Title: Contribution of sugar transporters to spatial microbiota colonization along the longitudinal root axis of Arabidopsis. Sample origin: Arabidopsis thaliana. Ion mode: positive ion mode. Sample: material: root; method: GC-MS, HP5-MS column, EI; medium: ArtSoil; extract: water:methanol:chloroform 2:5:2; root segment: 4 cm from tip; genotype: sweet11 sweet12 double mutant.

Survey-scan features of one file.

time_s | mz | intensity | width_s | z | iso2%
901 | 244.1 | 5.1e3 | 2 | - | -
901 | 229.0 | 1.6e3 | 2 | - | -
901 | 204.1 | 4.1e3 | 3 | - | -
901 | 331.1 | 1.6e3 | 2 | - | -
901 | 103.0 | 6.4e3 | 3 | - | -
901 | 307.1 | 4.9e3 | 2 | 1 | 17
901 | 129.0 | 3.1e3 | 2 | - | -
901 | 189.0 | 2.9e3 | 2 | - | -
901 | 157.0 | 2.8e3 | 2 | - | -
901 | 231.0 | 1.5e3 | 2 | - | -
901 | 277.1 | 1.5e3 | 2 | - | -
901 | 345.1 | 1.4e3 | 2 | - | -
904 | 462.2 | 1.3e3 | 2 | 1 | -
905 | 333.1 | 4.5e3 | 2 | 1 | 15
905 | 160.0 | 2.2e3 | 2 | - | -
905 | 143.0 | 1.6e3 | 5 | - | -
905 | 319.1 | 1.8e3 | 3 | - | -
906 | 332.1 | 3.6e3 | 2 | - | -
906 | 191.0 | 3.5e3 | 2 | - | -
907 | 218.1 | 3.4e3 | 2 | - | -
907 | 204.0 | 2.7e3 | 3 | - | -
907 | 429.0 | 1.3e3 | 2 | 1 | -
908 | 281.0 | 3.4e3 | 3 | 1 | 22
908 | 221.0 | 2.3e3 | 3 | - | -
908 | 355.0 | 1.4e3 | 2 | 1 | -
910 | 217.1 | 9.2e3 | 2 | - | -
910 | 361.1 | 2.3e3 | 2 | 1 | 27
915 | 331.1 | 1.6e3 | 4 | - | -
916 | 99.1 | 2.5e3 | 2 | - | -
916 | 71.1 | 4.6e3 | 2 | - | -
916 | 85.1 | 4.6e3 | 2 | - | -
916 | 113.0 | 1.9e3 | 2 | - | -
916 | 97.0 | 1.9e3 | 4 | - | -
916 | 70.0 | 1.6e3 | 2 | - | -
917 | 353.1 | 1.6e3 | 2 | 1 | -
917 | 246.0 | 1.3e3 | 2 | - | -
917 | 227.0 | 3.0e3 | 2 | 1 | -
919 | 333.1 | 2.2e3 | 2 | - | -
919 | 292.1 | 2.3e3 | 2 | 1 | -
920 | 221.0 | 1.7e3 | 3 | - | -
920 | 103.0 | 4.7e3 | 3 | - | -
920 | 189.0 | 3.9e3 | 2 | - | -
920 | 361.1 | 2.6e3 | 2 | 1 | 22
920 | 143.0 | 1.6e3 | 3 | - | -
920 | 218.1 | 5.5e3 | 2 | - | -
920 | 219.1 | 2.8e3 | 2 | - | -
920 | 319.1 | 2.1e3 | 3 | - | -
920 | 157.0 | 1.7e3 | 2 | - | -
920 | 231.0 | 1.7e3 | 2 | - | -
920 | 203.1 | 1.6e3 | 2 | - | -
920 | 169.0 | 1.4e3 | 2 | - | -
920 | 129.0 | 4.9e3 | 2 | - | -
920 | 206.0 | 4.3e3 | 2 | - | -
920 | 305.1 | 1.9e3 | 3 | - | -
920 | 243.0 | 1.6e3 | 2 | - | -
923 | 157.1 | 1.9e3 | 2 | - | -
923 | 291.1 | 2.6e3 | 2 | - | -
923 | 247.1 | 1.4e3 | 2 | - | -
926 | 146.0 | 1.3e3 | 3 | - | -
926 | 293.2 | 7.4e3 | 2 | 1 | 12
926 | 237.0 | 1.3e3 | 2 | - | -
928 | 243.0 | 3.7e3 | 2 | 1 | 24
928 | 211.0 | 5.8e3 | 1 | 1 | 19
928 | 340.0 | 2.9e3 | 2 | - | -
928 | 201.1 | 2.0e3 | 5 | - | -
929 | 332.1 | 1.7e3 | 2 | - | -
929 | 190.0 | 1.5e3 | 2 | - | -
930 | 411.1 | 3.0e3 | 2 | 1 | 13
930 | 480.1 | 1.3e3 | 2 | 1 | -
931 | 230.1 | 2.0e3 | 2 | - | -
931 | 161.0 | 2.7e3 | 2 | 1 | -
932 | 116.0 | 5.3e3 | 2 | - | -
932 | 381.1 | 1.7e3 | 1 | - | -
932 | 101.0 | 2.9e3 | 4 | - | -
932 | 361.2 | 2.0e3 | 3 | - | -
932 | 286.2 | 4.5e3 | 2 | 1 | 8
933 | 157.0 | 4.0e3 | 2 | - | -
933 | 129.0 | 5.6e3 | 2 | - | -
933 | 191.0 | 5.2e3 | 3 | 1 | -
933 | 229.1 | 4.1e3 | 2 | - | -
933 | 435.2 | 3.8e3 | 2 | 1 | -
933 | 143.0 | 3.3e3 | 2 | - | -
933 | 434.2 | 2.6e3 | 2 | - | -
933 | 360.1 | 2.4e3 | 2 | - | -
933 | 245.0 | 2.1e3 | 2 | - | -
933 | 102.0 | 1.6e3 | 3 | - | -
933 | 220.0 | 1.6e3 | 2 | - | -
933 | 405.1 | 1.3e3 | 2 | - | -
933 | 189.0 | 7.3e3 | 2 | - | -
933 | 307.1 | 7.0e3 | 2 | 1 | 12
933 | 277.1 | 6.0e3 | 2 | - | -
933 | 359.1 | 5.7e3 | 2 | - | -
933 | 204.1 | 5.7e3 | 2 | - | -
933 | 433.2 | 5.0e3 | 2 | - | -
933 | 331.1 | 3.4e3 | 2 | - | -
933 | 291.1 | 2.3e3 | 2 | - | -
933 | 345.1 | 2.2e3 | 2 | 1 | -
933 | 190.0 | 2.1e3 | 2 | - | -
933 | 278.1 | 2.0e3 | 2 | - | -
933 | 332.0 | 1.8e3 | 1 | - | -
933 | 423.1 | 1.6e3 | 2 | 1 | 21
933 | 231.0 | 1.6e3 | 2 | - | -
934 | 297.1 | 2.7e3 | 3 | 1 | -
935 | 221.0 | 7.2e3 | 3 | 1 | 17
935 | 295.1 | 3.2e3 | 2 | - | -
935 | 369.1 | 1.7e3 | 1 | - | -
935 | 281.0 | 3.2e3 | 3 | - | -
936 | 140.0 | 5.9e3 | 2 | - | -
938 | 68.1 | 3.6e3 | 2 | - | -
938 | 89.0 | 9.8e3 | 2 | - | -
938 | 99.0 | 9.3e3 | 2 | - | -
938 | 109.1 | 9.1e3 | 2 | - | -
938 | 227.1 | 8.5e3 | 2 | 1 | -
938 | 85.1 | 7.7e3 | 2 | - | -
938 | 188.1 | 7.5e3 | 2 | - | -
938 | 215.1 | 7.4e3 | 2 | - | -
938 | 70.1 | 7.4e3 | 2 | - | -
938 | 112.1 | 7.0e3 | 2 | - | -
938 | 135.0 | 6.1e3 | 2 | 1 | 27
938 | 157.0 | 6.1e3 | 2 | - | -
938 | 213.1 | 6.1e3 | 2 | - | -
938 | 93.0 | 5.8e3 | 2 | - | -
938 | 241.1 | 5.6e3 | 2 | 1 | -
938 | 101.0 | 5.4e3 | 2 | - | -
938 | 283.2 | 5.4e3 | 2 | 1 | -
938 | 195.1 | 5.0e3 | 2 | - | -
938 | 96.1 | 4.6e3 | 2 | - | -
938 | 115.0 | 4.4e3 | 2 | - | -
938 | 107.1 | 4.4e3 | 2 | - | -
938 | 126.0 | 3.9e3 | 2 | - | -
938 | 82.0 | 3.8e3 | 2 | - | -
938 | 123.0 | 3.5e3 | 2 | - | -
938 | 172.0 | 3.2e3 | 2 | - | -
938 | 86.0 | 3.1e3 | 2 | - | -
938 | 113.0 | 3.0e3 | 2 | - | -
938 | 155.0 | 3.0e3 | 2 | - | -
938 | 139.1 | 2.8e3 | 2 | - | -
938 | 153.0 | 2.8e3 | 2 | - | -
938 | 110.0 | 2.5e3 | 2 | - | -
938 | 141.1 | 2.4e3 | 2 | - | -
938 | 168.1 | 2.2e3 | 2 | - | -
938 | 167.1 | 2.2e3 | 2 | - | -
938 | 214.0 | 2.0e3 | 2 | - | -
938 | 142.0 | 1.9e3 | 4 | - | -
938 | 94.0 | 1.5e3 | 2 | - | -
938 | 151.0 | 1.3e3 | 3 | - | -
938 | 299.2 | 8.6e3 | 2 | 1 | 11
938 | 173.0 | 7.1e3 | 1 | - | -
938 | 199.1 | 5.6e3 | 2 | - | -
938 | 205.1 | 4.9e3 | 2 | - | -
938 | 174.1 | 4.8e3 | 2 | - | -
938 | 327.2 | 4.8e3 | 2 | - | -
938 | 121.1 | 4.6e3 | 2 | - | -
938 | 255.1 | 4.2e3 | 2 | 1 | -
938 | 216.1 | 4.2e3 | 2 | - | -
938 | 230.1 | 4.1e3 | 2 | - | -
938 | 125.1 | 3.9e3 | 2 | - | -
938 | 154.0 | 3.7e3 | 2 | - | -
938 | 87.0 | 3.2e3 | 2 | - | -
938 | 182.1 | 3.2e3 | 2 | - | -
938 | 231.1 | 3.2e3 | 2 | - | -
938 | 311.2 | 3.1e3 | 2 | - | -
938 | 87.9 | 2.4e3 | 2 | - | -
938 | 209.1 | 2.4e3 | 2 | - | -
938 | 163.1 | 2.1e3 | 2 | - | -
938 | 196.0 | 1.7e3 | 2 | - | -
938 | 102.0 | 1.7e3 | 2 | - | -
938 | 175.0 | 1.6e3 | 2 | - | -
938 | 90.0 | 1.5e3 | 2 | - | -
938 | 181.1 | 1.5e3 | 2 | - | -
938 | 158.0 | 1.5e3 | 2 | - | -
938 | 162.0 | 1.5e3 | 2 | - | -
938 | 124.0 | 1.4e3 | 2 | - | -
938 | 220.0 | 1.3e3 | 2 | - | -
938 | 239.1 | 1.3e3 | 2 | - | -
938 | 238.1 | 1.3e3 | 1 | - | -
938 | 108.0 | 1.3e3 | 2 | - | -
938 | 204.1 | 7.6e3 | 2 | - | -
938 | 191.0 | 5.4e3 | 2 | 1 | -
938 | 169.0 | 5.0e3 | 2 | - | -
938 | 189.0 | 3.8e3 | 2 | - | -
938 | 91.0 | 3.5e3 | 2 | - | -
938 | 219.1 | 3.0e3 | 2 | - | -
938 | 331.1 | 2.7e3 | 2 | - | -
938 | 200.1 | 1.4e3 | 2 | - | -
938 | 170.0 | 1.3e3 | 2 | - | -
938 | 210.1 | 1.3e3 | 2 | - | -
938 | 297.1 | 1.4e3 | 2 | - | -
938 | 206.0 | 1.3e3 | 2 | - | -
939 | 332.1 | 1.4e3 | 2 | - | -
942 | 155.0 | 2.0e3 | 2 | - | -
942 | 238.2 | 4.5e3 | 2 | 1 | 8
942 | 169.1 | 3.3e3 | 2 | - | -
942 | 293.0 | 1.8e3 | 2 | - | -
942 | 292.1 | 5.3e3 | 2 | - | -
942 | 205.0 | 4.9e3 | 4 | - | -
942 | 319.1 | 4.5e3 | 2 | 1 | 22
942 | 306.1 | 2.0e3 | 3 | - | -
942 | 318.1 | 1.5e3 | 2 | - | -
942 | 333.1 | 6.3e3 | 2 | 1 | 18
942 | 307.1 | 2.0e3 | 3 | - | -
943 | 305.1 | 5.5e3 | 2 | - | -
943 | 277.1 | 1.4e3 | 2 | - | -
943 | 201.1 | 2.5e3 | 2 | - | -
944 | 204.1 | 6.2e3 | 2 | - | -
944 | 234.0 | 3.2e3 | 2 | 1 | -
944 | 206.0 | 1.9e3 | 4 | - | -
944 | 264.0 | 1.7e3 | 2 | - | -
944 | 220.0 | 1.8e3 | 2 | - | -
945 | 71.0 | 2.6e3 | 2 | - | -
945 | 85.0 | 2.3e3 | 2 | - | -
945 | 141.0 | 1.4e3 | 2 | - | -
945 | 146.0 | 1.8e3 | 3 | - | -
947 | 144.0 | 2.7e3 | 2 | - | -
947 | 143.0 | 2.6e3 | 2 | - | -
947 | 232.0 | 1.8e3 | 2 | - | -
948 | 366.1 | 1.4e3 | 2 | 1 | -
952 | 289.1 | 1.7e3 | 2 | 1 | -
952 | 128.0 | 1.9e3 | 3 | - | -
953 | 155.0 | 2.3e3 | 2 | - | -
953 | 156.0 | 4.1e3 | 2 | - | -
953 | 354.1 | 3.0e3 | 2 | 1 | 19
955 | 333.1 | 3.1e3 | 2 | - | -
956 | 292.1 | 1.4e3 | 3 | - | -
956 | 374.1 | 4.5e3 | 2 | - | -
956 | 359.1 | 6.2e3 | 2 | 1 | -
956 | 101.0 | 3.7e3 | 3 | - | -
956 | 187.0 | 1.7e3 | 2 | - | -
957 | 100.0 | 9.9e3 | 3 | - | -
957 | 173.0 | 3.5e3 | 3 | - | -
957 | 116.0 | 3.0e3 | 3 | - | -
957 | 375.1 | 1.5e3 | 2 | - | -
957 | 146.0 | 1.7e3 | 4 | - | -
960 | 233.0 | 4.5e3 | 3 | - | -
960 | 115.0 | 3.5e3 | 2 | - | -
960 | 102.0 | 3.1e3 | 2 | - | -
960 | 187.0 | 2.6e3 | 3 | - | -
960 | 184.0 | 1.9e3 | 2 | - | -
960 | 199.0 | 1.7e3 | 2 | - | -
960 | 201.0 | 1.6e3 | 3 | - | -
960 | 186.0 | 6.5e3 | 2 | - | -
960 | 257.1 | 6.3e3 | 3 | - | -
960 | 232.1 | 4.4e3 | 2 | - | -
960 | 213.0 | 4.4e3 | 2 | - | -
960 | 158.0 | 4.3e3 | 2 | - | -
960 | 171.0 | 3.7e3 | 3 | - | -
960 | 84.0 | 3.3e3 | 3 | - | -
960 | 128.0 | 3.3e3 | 2 | - | -
960 | 132.0 | 2.8e3 | 3 | - | -
960 | 170.0 | 2.7e3 | 2 | - | -
960 | 172.0 | 2.5e3 | 2 | - | -
960 | 174.0 | 2.1e3 | 2 | - | -
960 | 241.0 | 2.0e3 | 2 | - | -
960 | 114.0 | 1.6e3 | 2 | - | -
960 | 200.0 | 1.6e3 | 2 | - | -
960 | 211.0 | 1.5e3 | 2 | - | -
960 | 214.0 | 1.4e3 | 2 | - | -
960 | 88.0 | 1.4e3 | 2 | - | -
960 | 130.0 | 6.8e3 | 2 | - | -
960 | 202.0 | 6.2e3 | 2 | - | -
960 | 72.0 | 3.0e3 | 7 | - | -
960 | 185.0 | 2.8e3 | 2 | - | -
960 | 188.0 | 2.8e3 | 2 | - | -
960 | 144.0 | 2.1e3 | 2 | - | -
960 | 216.0 | 2.0e3 | 3 | - | -
960 | 234.0 | 1.6e3 | 2 | - | -
960 | 70.0 | 1.6e3 | 7 | - | -
960 | 437.2 | 7.6e3 | 11 | - | -
960 | 142.0 | 2.8e3 | 3 | - | -
960 | 156.0 | 2.4e3 | 2 | - | -
960 | 327.1 | 1.3e3 | 1 | - | -
961 | 141.0 | 2.3e3 | 3 | - | -
961 | 71.1 | 5.5e3 | 2 | - | -
961 | 83.0 | 2.1e3 | 3 | - | -
961 | 97.0 | 1.9e3 | 6 | - | -
961 | 99.0 | 2.5e3 | 3 | - | -
961 | 113.0 | 2.0e3 | 4 | - | -
961 | 111.0 | 1.3e3 | 3 | - | -
961 | 85.1 | 4.6e3 | 2 | - | -
963 | 439.2 | 1.9e3 | 10 | - | -
963 | 438.2 | 3.3e3 | 10 | - | -
963 | 146.0 | 3.2e3 | 3 | - | -
963 | 308.1 | 9.2e3 | 2 | 1 | 13
963 | 72.0 | 2.1e3 | 1 | - | -
964 | 303.1 | 1.5e3 | 9 | - | -
964 | 248.0 | 3.5e3 | 5 | - | -
964 | 106.0 | 1.9e3 | 9 | - | -
965 | 263.0 | 2.8e3 | 5 | - | -
965 | 347.1 | 2.6e3 | 6 | 1 | 22
965 | 334.1 | 2.6e3 | 4 | - | -
965 | 278.1 | 2.1e3 | 4 | - | -
965 | 175.0 | 2.1e3 | 5 | - | -
965 | 262.1 | 7.3e3 | 5 | - | -
965 | 277.1 | 5.2e3 | 5 | - | -
965 | 273.1 | 4.6e3 | 4 | 1 | -
965 | 291.1 | 4.3e3 | 4 | - | -
965 | 351.1 | 4.0e3 | 4 | 1 | 26
965 | 261.0 | 3.9e3 | 5 | - | -
965 | 466.2 | 1.9e3 | 4 | - | -
965 | 91.0 | 4.3e3 | 8 | - | -
965 | 335.0 | 1.6e3 | 4 | - | -
965 | 87.0 | 1.5e3 | 4 | - | -
965 | 365.1 | 1.4e3 | 3 | - | -
965 | 264.0 | 1.3e3 | 4 | - | -
966 | 119.0 | 4.5e3 | 5 | - | -
966 | 135.0 | 2.0e3 | 8 | - | -
966 | 453.2 | 1.8e3 | 2 | 1 | -
966 | 229.1 | 6.9e3 | 3 | - | -
966 | 306.1 | 5.6e3 | 5 | - | -
966 | 230.0 | 3.2e3 | 9 | - | -
966 | 209.0 | 2.5e3 | 8 | 1 | -
966 | 222.0 | 2.1e3 | 3 | - | -
966 | 293.1 | 1.8e3 | 2 | - | -
966 | 292.1 | 1.7e3 | 7 | - | -
966 | 255.0 | 1.6e3 | 6 | - | -
966 | 346.1 | 1.5e3 | 4 | - | -
966 | 246.0 | 1.4e3 | 3 | - | -
966 | 265.0 | 1.3e3 | 6 | - | -
966 | 157.0 | 7.2e3 | 4 | - | -
966 | 249.0 | 7.1e3 | 4 | - | -
966 | 220.1 | 6.8e3 | 2 | - | -
966 | 221.1 | 6.3e3 | 5 | - | -
966 | 163.0 | 4.4e3 | 3 | 1 | 24
966 | 345.1 | 3.1e3 | 4 | - | -
966 | 145.0 | 2.9e3 | 4 | - | -
966 | 89.0 | 2.7e3 | 5 | - | -
966 | 333.1 | 2.7e3 | 3 | - | -
966 | 215.0 | 2.6e3 | 9 | - | -
966 | 232.0 | 2.6e3 | 3 | - | -
966 | 250.0 | 2.1e3 | 5 | - | -
966 | 331.1 | 9.5e3 | 3 | - | -
966 | 143.0 | 5.2e3 | 5 | - | -
966 | 203.1 | 4.8e3 | 3 | - | -
966 | 155.0 | 2.6e3 | 3 | - | -
966 | 247.0 | 2.4e3 | 3 | - | -
966 | 287.0 | 2.1e3 | 5 | - | -
966 | 177.0 | 1.8e3 | 3 | - | -
966 | 251.0 | 1.5e3 | 4 | - | -
966 | 60.9 | 1.4e3 | 15 | - | -
966 | 318.1 | 1.3e3 | 5 | - | -
966 | 206.1 | 8.9e3 | 5 | - | -
966 | 305.1 | 8.6e3 | 4 | - | -
966 | 231.1 | 6.7e3 | 3 | - | -
966 | 332.2 | 5.1e3 | 2 | - | -
966 | 451.2 | 2.9e3 | 2 | 1 | -
966 | 241.0 | 2.0e3 | 2 | - | -
966 | 81.0 | 1.8e3 | 2 | - | -
966 | 227.0 | 1.3e3 | 2 | - | -
967 | 317.1 | 1.7e3 | 4 | - | -
967 | 183.0 | 1.4e3 | 3 | - | -
969 | 288.0 | 1.3e3 | 2 | - | -
970 | 327.2 | 2.3e3 | 1 | 1 | -
974 | 169.0 | 1.2e3 | 2 | - | -
974 | 244.1 | 1.5e3 | 2 | - | -
974 | 229.0 | 1.3e3 | 2 | - | -
974 | 321.1 | 9.0e3 | 2 | 1 | -
974 | 441.2 | 7.6e3 | 2 | 1 | 22
974 | 143.0 | 6.0e3 | 2 | - | -
974 | 456.2 | 5.9e3 | 2 | 1 | 23
974 | 292.1 | 5.4e3 | 2 | - | -
974 | 206.1 | 5.0e3 | 2 | - | -
974 | 243.1 | 4.7e3 | 2 | - | -
974 | 134.0 | 4.5e3 | 2 | - | -
974 | 230.1 | 4.3e3 | 2 | - | -
974 | 161.0 | 4.1e3 | 2 | 1 | -
974 | 419.2 | 3.5e3 | 2 | 1 | 24
974 | 509.3 | 2.7e3 | 2 | 1 | 15
974 | 382.1 | 2.5e3 | 2 | - | -
974 | 135.0 | 2.3e3 | 2 | - | -
974 | 119.0 | 2.0e3 | 2 | - | -
974 | 245.0 | 2.0e3 | 3 | - | -
974 | 407.1 | 1.7e3 | 2 | 1 | -
974 | 417.2 | 1.6e3 | 2 | - | -
974 | 345.1 | 1.5e3 | 2 | - | -
974 | 163.0 | 1.4e3 | 2 | - | -
975 | 393.2 | 1.1e4 | 2 | 1 | 23
975 | 507.3 | 8.8e3 | 2 | 1 | -
975 | 293.1 | 8.6e3 | 2 | 1 | 19
975 | 189.0 | 5.7e3 | 2 | - | -
975 | 343.1 | 4.6e3 | 2 | 1 | -
975 | 190.1 | 3.9e3 | 2 | - | -
975 | 177.0 | 3.4e3 | 2 | - | -
975 | 157.0 | 3.3e3 | 2 | - | -
975 | 203.1 | 3.2e3 | 2 | - | -
975 | 215.0 | 2.9e3 | 2 | - | -
975 | 317.1 | 2.4e3 | 2 | - | -
975 | 101.0 | 2.0e3 | 3 | - | -
975 | 331.1 | 2.0e3 | 2 | - | -
975 | 175.0 | 1.9e3 | 2 | - | -
975 | 277.1 | 1.6e3 | 2 | - | -
975 | 113.0 | 1.5e3 | 2 | - | -
975 | 145.0 | 1.5e3 | 2 | - | -
975 | 81.0 | 1.5e3 | 3 | - | -
975 | 141.0 | 1.3e3 | 2 | - | -
975 | 279.1 | 1.2e3 | 2 | - | -
975 | 231.1 | 2.6e3 | 2 | - | -
975 | 271.0 | 2.1e3 | 2 | 1 | -
975 | 406.1 | 1.7e3 | 2 | - | -
975 | 392.1 | 1.3e3 | 2 | - | -
975 | 327.0 | 1.3e3 | 3 | - | -
